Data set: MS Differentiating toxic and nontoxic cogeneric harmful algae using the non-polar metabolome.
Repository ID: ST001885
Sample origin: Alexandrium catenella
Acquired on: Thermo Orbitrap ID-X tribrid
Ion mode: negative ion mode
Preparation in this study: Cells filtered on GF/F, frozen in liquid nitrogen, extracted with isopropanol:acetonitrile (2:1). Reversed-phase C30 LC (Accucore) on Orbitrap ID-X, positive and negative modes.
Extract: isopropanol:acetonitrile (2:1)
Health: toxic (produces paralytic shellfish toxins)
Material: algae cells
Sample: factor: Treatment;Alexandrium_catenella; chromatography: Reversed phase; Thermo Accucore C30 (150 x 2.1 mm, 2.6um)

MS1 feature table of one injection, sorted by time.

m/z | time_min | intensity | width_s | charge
710.449 | 2.28 | 1.6e5 | 6 | -
913.458 | 2.28 | 1.3e5 | 3 | -
487.020 | 2.28 | 1.3e5 | 23 | -
685.417 | 2.28 | 1.0e5 | 5 | -
866.560 | 2.28 | 9.6e4 | 12 | -
705.142 | 2.28 | 9.2e4 | 5 | -
451.039 | 2.28 | 8.1e4 | 29 | -
814.497 | 2.28 | 7.9e4 | 3 | -
736.432 | 2.29 | 4.4e5 | 3 | 2
784.522 | 2.29 | 3.4e5 | 4 | 1
665.412 | 2.29 | 2.1e5 | 3 | 1
816.527 | 2.29 | 2.0e5 | 4 | 1
803.472 | 2.29 | 1.6e5 | 3 | -
907.510 | 2.29 | 1.5e5 | 9 | 1
737.431 | 2.29 | 1.4e5 | 3 | 2
977.600 | 2.29 | 1.3e5 | 3 | -
835.441 | 2.29 | 1.2e5 | 4 | -
959.447 | 2.29 | 1.1e5 | 2 | 1
834.538 | 2.29 | 1.1e5 | 7 | -
844.522 | 2.29 | 9.2e4 | 6 | 1
168.836 | 2.30 | 1.9e5 | 3 | -
884.530 | 2.30 | 1.8e5 | 5 | 1
655.338 | 2.30 | 1.7e5 | 3 | -
471.333 | 2.30 | 1.6e5 | 5 | -
409.263 | 2.30 | 1.4e5 | 3 | -
771.454 | 2.30 | 1.2e5 | 2 | -
950.586 | 2.30 | 9.0e4 | 9 | -
333.229 | 2.30 | 8.1e4 | 2 | -
905.531 | 2.30 | 8.0e4 | 5 | -
741.354 | 2.31 | 3.2e5 | 2 | 1
379.234 | 2.31 | 2.7e5 | 3 | -
1110.177 | 2.31 | 2.6e5 | 3 | 2
789.456 | 2.31 | 1.8e5 | 3 | 1
1103.542 | 2.31 | 1.8e5 | 5 | -
799.464 | 2.31 | 1.2e5 | 4 | -
1357.926 | 2.31 | 1.0e5 | 4 | 1
1025.525 | 2.31 | 1.0e5 | 5 | 1
502.376 | 2.31 | 8.5e4 | 3 | -
848.553 | 2.32 | 4.5e5 | 3 | -
875.520 | 2.32 | 4.4e5 | 4 | 1
1213.722 | 2.32 | 4.3e5 | 4 | 2
1459.878 | 2.32 | 4.0e5 | 4 | 1
1205.724 | 2.32 | 3.6e5 | 4 | 2
197.808 | 2.32 | 2.9e5 | 3 | -
977.143 | 2.32 | 2.5e5 | 3 | 2
195.811 | 2.32 | 2.5e5 | 3 | -
449.312 | 2.32 | 2.5e5 | 4 | -
231.932 | 2.32 | 2.4e5 | 6 | -
427.158 | 2.32 | 2.3e5 | 3 | -
174.829 | 2.32 | 2.2e5 | 4 | -
1117.673 | 2.32 | 2.0e5 | 3 | 2
437.258 | 2.32 | 1.6e5 | 2 | -
1205.218 | 2.32 | 1.4e5 | 3 | -
174.827 | 2.32 | 1.3e5 | 3 | -
1191.706 | 2.32 | 1.2e5 | 3 | 2
953.146 | 2.32 | 1.1e5 | 3 | -
781.454 | 2.32 | 1.0e5 | 6 | -
355.227 | 2.32 | 1.0e5 | 3 | -
934.521 | 2.32 | 8.4e4 | 3 | -
720.445 | 2.33 | 3.1e5 | 4 | 2
591.357 | 2.33 | 1.9e5 | 3 | -
172.832 | 2.33 | 1.8e5 | 3 | -
199.805 | 2.33 | 1.4e5 | 3 | -
717.436 | 2.33 | 1.4e5 | 9 | 2
664.383 | 2.33 | 1.0e5 | 4 | -
787.477 | 2.33 | 1.0e5 | 6 | -
973.554 | 2.33 | 8.4e4 | 5 | 1
411.359 | 2.34 | 3.5e5 | 3 | -
352.285 | 2.34 | 3.1e5 | 4 | 1
1109.674 | 2.34 | 2.6e5 | 2 | 1
787.573 | 2.34 | 2.6e5 | 3 | 1
512.360 | 2.34 | 1.9e5 | 4 | -
1455.425 | 2.34 | 1.8e5 | 2 | 1
1142.735 | 2.34 | 1.1e5 | 2 | -
946.570 | 2.34 | 1.1e5 | 4 | -
200.859 | 2.34 | 8.7e4 | 7 | -
987.497 | 2.35 | 3.2e5 | 4 | 1
846.538 | 2.35 | 2.6e5 | 4 | 1
401.005 | 2.35 | 1.0e5 | 8 | -
861.420 | 2.36 | 3.5e5 | 8 | -
991.577 | 2.36 | 3.5e5 | 3 | 1
1157.740 | 2.36 | 2.4e5 | 3 | 2
954.632 | 2.36 | 1.8e5 | 3 | 1
857.496 | 2.36 | 2.4e5 | 4 | -
1002.617 | 2.36 | 2.2e5 | 3 | 1
241.011 | 2.36 | 1.3e5 | 4 | -
939.474 | 2.36 | 1.1e5 | 4 | -
967.162 | 2.36 | 9.0e4 | 3 | -
910.536 | 2.36 | 8.0e4 | 5 | -
1008.526 | 2.37 | 2.0e5 | 3 | -
839.564 | 2.37 | 1.9e5 | 6 | -
1054.524 | 2.37 | 1.5e5 | 10 | -
894.596 | 2.37 | 1.5e5 | 8 | 1
502.331 | 2.37 | 1.4e5 | 3 | -
996.523 | 2.37 | 8.8e4 | 3 | -
156.981 | 2.38 | 2.4e5 | 6 | -
861.457 | 2.38 | 1.9e5 | 4 | 1
862.424 | 2.38 | 1.6e5 | 9 | -
835.497 | 2.38 | 1.5e5 | 2 | 1
952.601 | 2.38 | 1.1e5 | 12 | -
